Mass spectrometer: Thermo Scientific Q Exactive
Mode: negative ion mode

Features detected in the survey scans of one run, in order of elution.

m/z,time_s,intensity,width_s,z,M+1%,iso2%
360.932,848,7.1e5,7,-,-,-
134.047,848,7.0e5,49,-,-,-
328.058,848,6.4e5,11,-,-,-
87.009,848,5.3e5,9,-,-,-
587.029,848,5.1e5,6,-,-,-
463.977,848,4.8e5,6,-,-,-
298.922,848,4.4e5,6,-,-,-
196.994,848,4.1e5,9,-,-,-
474.940,848,3.9e5,5,-,-,-
360.048,848,3.1e5,7,-,-,-
313.080,848,2.9e5,6,-,-,-
593.049,848,2.9e5,6,-,-,-
545.980,848,2.8e5,6,-,-,-
842.081,848,2.8e5,6,-,-,-
215.033,848,2.7e5,9,-,-,-
684.083,848,2.5e5,6,-,-,-
287.100,848,2.3e5,10,-,-,-
334.125,848,1.6e5,7,-,-,-
366.015,848,1.2e5,8,-,-,-
458.966,850,9.9e5,7,-,-,-
200.945,850,5.8e5,8,-,-,-
524.937,850,5.4e5,7,-,-,-
359.064,850,4.8e5,7,-,-,-
442.934,850,4.5e5,8,-,-,-
516.950,850,3.7e5,8,-,-,-
261.059,850,3.4e5,7,-,-,-
826.107,850,3.2e5,6,-,-,-
410.061,850,2.8e5,12,-,-,-
125.024,850,2.7e5,8,-,-,-
227.065,850,2.6e5,5,-,-,-
546.074,850,2.6e5,7,-,-,-
302.947,850,2.5e5,5,-,-,-
166.983,850,2.4e5,15,-,-,-
242.051,850,2.3e5,6,-,-,-
214.033,850,2.1e5,7,-,-,-
415.062,850,2.0e5,7,-,-,-
99.009,850,1.9e5,9,-,-,-
704.917,850,1.9e5,4,-,-,-
76.970,850,1.5e5,13,-,-,-
267.090,850,1.5e5,19,-,-,-
168.028,850,1.5e5,7,-,-,-
156.001,850,1.4e5,22,-,-,-
584.958,850,1.3e5,6,-,-,-
101.006,850,1.3e5,13,-,-,-
200.054,851,9.7e5,12,-,-,-
353.149,851,9.4e5,12,-,-,-
448.004,851,8.4e5,12,-,-,-
297.106,851,7.8e5,6,-,-,-
120.016,851,5.7e5,19,-,-,-
606.941,851,5.3e5,7,-,-,-
180.037,851,4.8e5,10,-,-,-
319.089,851,4.6e5,8,-,-,-
197.048,851,3.6e5,12,-,-,-
268.041,851,3.3e5,13,-,-,-
321.079,851,3.2e5,6,-,-,-
282.948,851,3.0e5,6,-,-,-
156.028,851,2.8e5,12,-,-,-
258.047,851,2.7e5,12,-,-,-
540.969,851,2.6e5,6,-,-,-
286.973,851,2.6e5,9,-,-,-
384.950,851,2.4e5,6,-,-,-
137.027,851,2.3e5,14,-,-,-
204.970,851,2.2e5,6,-,-,-
412.166,851,2.1e5,7,-,-,-
176.983,851,2.0e5,8,-,-,-
445.053,851,1.9e5,5,-,-,-
250.030,851,1.8e5,6,-,-,-
441.067,851,1.7e5,7,-,-,-
340.050,851,1.5e5,6,-,-,-
579.026,852,7.6e5,6,-,-,-
601.009,852,5.7e5,6,-,-,-
289.010,852,5.5e5,6,-,-,-
688.944,852,4.8e5,6,-,-,-
466.953,852,3.2e5,4,-,-,-
350.044,852,3.0e5,16,-,-,-
259.022,852,2.9e5,6,-,-,-
318.068,852,2.9e5,9,-,-,-
607.026,852,2.4e5,6,-,-,-
712.961,852,2.3e5,8,-,-,-
548.956,852,2.2e5,6,-,-,-
117.928,852,2.0e5,27,-,-,-
318.018,852,1.7e5,5,-,-,-
400.071,852,1.7e5,11,-,-,-
113.024,852,1.7e5,13,-,-,-
629.011,852,1.5e5,4,-,-,-
364.060,852,1.5e5,9,-,-,-
486.982,852,1.3e5,6,-,-,-
300.001,853,9.7e5,8,-,-,-
664.982,853,7.0e5,9,-,-,-
622.991,853,5.9e5,6,-,-,-
530.005,853,5.0e5,13,-,-,-
82.003,853,3.4e5,6,-,-,-
236.015,853,3.4e5,9,-,-,-
770.946,853,3.3e5,9,-,-,-
612.009,853,2.8e5,11,-,-,-
852.949,853,2.6e5,5,-,-,-
265.074,853,2.6e5,13,-,-,-
630.959,853,2.6e5,6,-,-,-
401.091,853,2.4e5,4,-,-,-
282.057,853,1.8e5,13,-,-,-
198.074,853,1.8e5,12,-,-,-
165.050,853,1.5e5,22,-,-,-
582.979,854,9.5e5,9,-,-,-
569.005,854,4.4e5,11,-,-,-
435.152,854,4.4e5,8,-,-,-
368.976,854,4.1e5,10,-,-,-
310.991,854,3.3e5,5,-,-,-
495.173,854,2.8e5,8,-,-,-
307.997,854,2.8e5,24,-,-,-
704.993,854,2.6e5,6,-,-,-
606.997,854,2.4e5,6,-,-,-
598.953,854,2.3e5,9,-,-,-
202.015,854,1.9e5,8,-,-,-
524.995,855,9.7e5,12,1,20,-
142.996,855,9.1e5,35,-,-,-
425.081,855,9.1e5,11,-,-,-
836.977,855,8.1e5,9,-,-,-
532.982,855,5.1e5,9,-,-,-
122.022,855,5.0e5,25,-,-,-
450.979,855,4.6e5,10,-,-,-
746.986,855,4.0e5,10,-,-,-
696.988,855,4.0e5,9,-,-,-
432.045,855,4.0e5,9,-,-,-
918.979,855,4.0e5,7,-,-,-
680.957,855,3.7e5,11,-,-,-
568.984,855,3.7e5,8,-,-,-
658.974,855,3.1e5,4,-,-,-
828.989,855,2.6e5,7,-,-,-
794.964,855,2.1e5,3,-,-,-
514.047,855,2.0e5,4,-,-,-
447.062,856,8.0e5,10,1,13,-
762.960,856,3.4e5,9,-,-,-
694.007,856,2.9e5,5,-,-,-
778.990,856,2.9e5,4,-,-,-
668.976,856,2.6e5,7,-,-,-
586.973,856,2.4e5,3,-,-,-
705.983,856,2.2e5,4,-,-,-
282.975,856,2.1e5,6,-,-,-
364.978,856,1.8e5,4,-,-,-
141.065,858,4.0e5,10,-,-,-
273.001,859,3.8e5,6,-,-,-
212.090,859,2.6e5,22,-,-,-
926.965,859,2.3e5,8,-,-,-
294.984,860,4.3e5,5,-,-,-
328.049,860,2.7e5,5,-,-,-
96.999,861,5.5e5,12,-,-,-
573.016,861,5.0e5,6,-,-,-
480.023,861,4.9e5,8,-,-,-
263.475,861,4.5e5,13,-,-,-
923.097,861,4.4e5,8,-,-,-
98.974,861,4.2e5,10,-,-,-
191.020,861,3.7e5,14,-,-,-
626.042,861,3.1e5,5,-,-,-
686.880,861,2.2e5,9,-,-,-
140.910,861,2.0e5,40,-,-,-
841.096,862,8.9e5,9,1,37,-
713.958,862,8.8e5,13,-,-,-
398.021,862,8.7e5,12,-,-,-
194.946,862,7.2e5,13,-,-,-
521.024,862,5.7e5,6,-,-,-
284.962,862,5.7e5,14,-,-,-
265.042,862,5.6e5,12,-,-,-
97.000,862,5.2e5,12,-,-,-
614.019,862,5.0e5,9,-,-,-
479.479,862,4.5e5,6,-,-,-
812.931,862,4.4e5,16,-,-,-
238.910,862,4.4e5,6,-,-,-
585.040,862,3.6e5,9,-,-,-
775.066,862,3.5e5,8,-,-,-
179.048,862,3.3e5,12,-,-,-
795.960,862,3.2e5,12,-,-,-
609.960,862,3.1e5,9,-,-,-
439.523,862,2.9e5,5,-,-,-
562.026,862,2.8e5,5,-,-,-
347.045,862,2.8e5,9,-,-,-
735.939,862,2.6e5,9,-,-,-
302.902,862,2.6e5,12,-,-,-
258.912,862,1.8e5,18,-,-,-
457.999,862,1.2e5,5,-,-,-
386.942,864,6.7e5,15,-,-,-
532.015,864,4.2e5,9,-,-,-
734.964,864,3.0e5,12,-,-,-
591.452,864,3.0e5,12,-,-,-
343.982,864,2.7e5,16,-,-,-
154.928,864,2.6e5,11,-,-,-
540.458,864,2.2e5,11,-,-,-
440.872,864,2.1e5,10,-,-,-
242.965,865,8.7e5,16,-,-,-
566.922,865,8.2e5,12,-,-,-
280.978,865,7.9e5,48,-,-,-
591.991,865,7.1e5,33,-,-,-
648.925,865,6.8e5,15,-,-,-
591.950,865,6.0e5,12,-,-,-
82.003,865,5.8e5,18,-,-,-
276.949,865,5.6e5,15,-,-,-
520.481,865,4.6e5,9,-,-,-
561.482,865,4.6e5,10,-,-,-
856.978,865,4.2e5,17,-,-,-
817.942,865,4.2e5,12,-,-,-
358.953,865,4.2e5,13,-,-,-
509.947,865,3.9e5,10,-,-,-
304.939,865,3.9e5,10,-,-,-
652.960,865,3.9e5,8,-,-,-
774.892,865,3.5e5,9,-,-,-
667.043,865,3.4e5,8,-,-,-
790.948,865,2.5e5,9,-,-,-
640.939,865,2.4e5,12,-,-,-
696.020,865,2.2e5,8,-,-,-
857.967,865,1.5e5,12,-,-,-
280.921,865,1.2e5,5,-,-,-
626.944,866,8.9e5,16,-,-,-
320.913,866,8.9e5,13,-,-,-
539.957,866,8.3e5,16,-,-,-
621.960,866,8.1e5,15,-,-,-
752.911,866,8.1e5,13,-,-,-
468.447,866,6.0e5,7,-,-,-
684.487,866,5.9e5,8,-,-,-
141.966,866,5.7e5,9,-,-,-
708.946,866,5.7e5,17,-,-,-
614.985,866,5.3e5,11,-,-,-
797.960,866,4.3e5,21,-,-,-
730.928,866,4.2e5,17,-,-,-
424.981,866,3.4e5,14,-,-,-
834.914,866,3.3e5,8,-,-,-
604.877,866,3.2e5,8,-,-,-
160.962,866,3.1e5,12,-,-,-
894.932,866,2.9e5,11,-,-,-
976.936,866,2.8e5,9,-,-,-
522.875,866,2.5e5,7,-,-,-
364.737,866,1.5e5,11,-,-,-
480.968,866,1.4e5,10,-,-,-
722.940,866,1.4e5,8,-,-,-
305.857,866,1.2e5,13,-,-,-
672.942,866,1.2e5,13,-,-,-
562.971,868,8.5e5,12,-,-,-
673.952,868,7.4e5,8,-,-,-
662.962,868,6.4e5,8,-,-,-
198.975,868,5.5e5,24,-,-,-
755.956,868,5.0e5,9,-,-,-
890.981,868,4.6e5,17,-,-,-
602.484,868,4.5e5,17,-,-,-
198.918,868,4.3e5,12,-,-,-
588.945,868,4.2e5,7,-,-,-
715.455,868,3.2e5,9,-,-,-
697.955,868,3.1e5,9,-,-,-
220.899,868,3.0e5,11,-,-,-
856.894,868,2.9e5,9,-,-,-
506.986,868,2.8e5,12,-,-,-
629.948,868,2.8e5,8,-,-,-
429.024,868,2.5e5,5,-,-,-
643.987,868,1.5e5,12,-,-,-
438.478,868,1.3e5,8,-,-,-
520.982,868,1.2e5,13,-,-,-
602.985,868,1.2e5,8,-,-,-
498.956,869,5.7e5,14,-,-,-
521.969,869,4.2e5,14,-,-,-
674.496,869,4.1e5,13,-,-,-
623.968,869,3.6e5,12,-,-,-
457.954,869,3.0e5,9,-,-,-
725.989,869,2.7e5,7,-,-,-
157.011,869,2.7e5,21,-,-,-
488.983,869,1.5e5,16,-,-,-
499.458,869,1.5e5,9,-,-,-
144.024,870,4.2e5,15,-,-,-
633.494,870,3.2e5,5,-,-,-
551.492,870,3.1e5,9,-,-,-
653.002,870,3.0e5,6,-,-,-
674.456,870,2.8e5,8,-,-,-
763.984,870,2.5e5,15,-,-,-
918.981,870,2.2e5,20,-,-,-
849.981,872,5.4e5,36,-,-,-
727.478,872,4.4e5,6,-,-,-
570.986,872,4.1e5,24,-,-,-
604.473,872,3.9e5,13,-,-,-
791.981,872,3.5e5,13,-,-,-
861.962,872,3.0e5,22,-,-,-
265.016,872,2.7e5,33,-,-,-
902.960,872,2.4e5,27,-,-,-
374.004,872,2.2e5,18,-,-,-
816.964,872,1.5e5,14,-,-,-
388.272,872,1.3e5,12,-,-,-
632.452,872,1.2e5,13,-,-,-
767.978,873,8.2e5,26,2,55,-
568.009,873,7.6e5,39,-,-,-
227.086,873,5.6e5,51,-,-,-
820.961,873,4.2e5,9,-,-,-
550.614,873,4.1e5,13,-,-,-
201.020,873,3.8e5,5,-,-,-
779.958,873,3.8e5,6,-,-,-
608.989,873,2.8e5,41,-,-,-
828.988,873,1.5e5,11,-,-,-
808.979,874,6.7e5,21,2,81,-
837.957,874,3.6e5,9,-,-,-
705.977,874,2.8e5,16,-,-,-
197.048,874,1.4e5,20,-,-,-
775.969,874,1.3e5,24,2,81,-
756.498,876,5.1e5,31,-,-,-
817.008,876,3.0e5,9,-,-,-
895.017,877,6.7e5,32,-,-,-
122.985,877,6.5e5,9,-,-,-
715.496,877,4.6e5,15,-,-,-
735.006,877,4.3e5,9,-,-,-
286.991,877,3.8e5,11,-,-,-
548.026,877,3.1e5,7,-,-,-
529.985,877,3.1e5,13,-,-,-
727.979,877,2.9e5,13,-,-,-
129.092,877,1.3e5,13,-,-,-
554.014,877,1.3e5,24,-,-,-
488.089,878,3.4e5,7,-,-,-
972.982,878,2.6e5,19,-,-,-
805.026,878,2.6e5,13,-,-,-
928.031,878,2.6e5,27,-,-,-
832.981,878,1.3e5,8,-,-,-
899.009,878,1.3e5,15,-,-,-
468.704,880,9.2e5,24,-,-,-
469.361,880,7.0e5,9,-,-,-
920.084,880,4.9e5,7,-,-,-
570.091,880,4.8e5,9,-,-,-
931.981,880,4.0e5,23,-,-,-
850.483,880,3.6e5,28,-,-,-
920.501,880,3.5e5,29,-,-,-
444.042,880,3.4e5,7,-,-,-
860.994,880,3.0e5,25,-,-,-
204.988,880,1.6e5,8,-,-,-
121.014,881,4.1e5,4,-,-,-
778.990,881,3.4e5,12,-,-,-
977.019,881,3.0e5,17,-,-,-
616.496,882,5.8e5,7,-,-,-
551.451,882,4.7e5,9,-,-,-
144.024,882,4.4e5,13,-,-,-
472.003,882,1.2e5,12,-,-,-
104.035,882,1.2e5,12,-,-,-
592.493,884,3.1e5,12,-,-,-
733.013,885,2.8e5,37,-,-,-
783.025,885,1.7e5,22,-,-,-
837.999,886,9.6e5,38,-,-,-
468.696,886,8.2e5,9,-,-,-
509.988,886,4.6e5,23,-,-,-
809.481,886,4.3e5,12,-,-,-
633.534,886,4.0e5,12,-,-,-
891.484,886,3.6e5,19,-,-,-
764.027,886,3.3e5,8,-,-,-
858.012,886,3.1e5,16,-,-,-
586.975,886,2.5e5,8,-,-,-
908.517,886,1.6e5,8,-,-,-
896.020,886,1.6e5,19,-,-,-
668.976,888,3.0e5,33,-,-,-
318.068,888,1.4e5,11,-,-,-
74.024,888,1.3e5,11,-,-,-
838.501,889,4.3e5,24,-,-,-
604.515,889,3.6e5,11,-,-,-
659.001,889,3.5e5,12,-,-,-
709.978,889,3.5e5,14,-,-,-
347.020,889,3.0e5,28,-,-,-
155.032,889,2.9e5,16,-,-,-
87.045,889,1.2e5,8,-,-,-
969.032,890,1.4e5,12,-,-,-
265.074,890,1.2e5,12,-,-,-
209.004,893,8.4e5,60,-,-,-
844.962,893,2.8e5,35,-,-,-
616.997,893,1.5e5,16,-,-,-
944.004,894,9.0e5,10,-,-,-
472.036,894,8.1e5,28,-,-,-
537.016,894,8.0e5,33,-,-,-
616.496,894,6.1e5,10,-,-,-
919.999,894,5.8e5,19,-,-,-
611.973,894,5.6e5,7,-,-,-
575.494,894,4.4e5,16,-,-,-
673.028,894,3.5e5,9,-,-,-
846.029,894,3.5e5,19,-,-,-
921.549,894,3.0e5,11,-,-,-
292.003,894,3.0e5,14,-,-,-
691.185,894,2.8e5,26,-,-,-
140.980,894,2.0e5,10,-,-,-
715.656,894,1.5e5,22,-,-,-
986.009,896,7.8e5,28,-,-,-
780.501,896,5.9e5,10,-,-,-
826.014,896,5.3e5,13,-,-,-
141.052,896,3.1e5,10,-,-,-
727.478,896,2.9e5,10,-,-,-
633.493,896,1.6e5,15,-,-,-
797.500,897,5.5e5,9,-,-,-
962.549,897,4.4e5,8,-,-,-
225.994,897,3.8e5,32,-,-,-
778.991,897,3.2e5,11,-,-,-
750.978,897,3.2e5,24,-,-,-
944.506,897,2.9e5,18,-,-,-
171.139,897,1.7e5,20,-,-,-
141.067,898,7.7e5,14,-,-,-
728.020,898,5.7e5,14,-,-,-
142.075,898,5.0e5,13,-,-,-
880.548,898,3.6e5,7,-,-,-
633.553,898,3.1e5,13,-,-,-
851.526,898,2.9e5,14,-,-,-
879.001,900,8.4e5,11,2,61,-
662.009,900,7.3e5,17,-,-,-
657.497,900,7.0e5,18,-,-,-
867.016,900,5.4e5,8,-,-,-
621.007,900,3.5e5,11,-,-,-
85.595,900,1.4e5,21,-,-,-
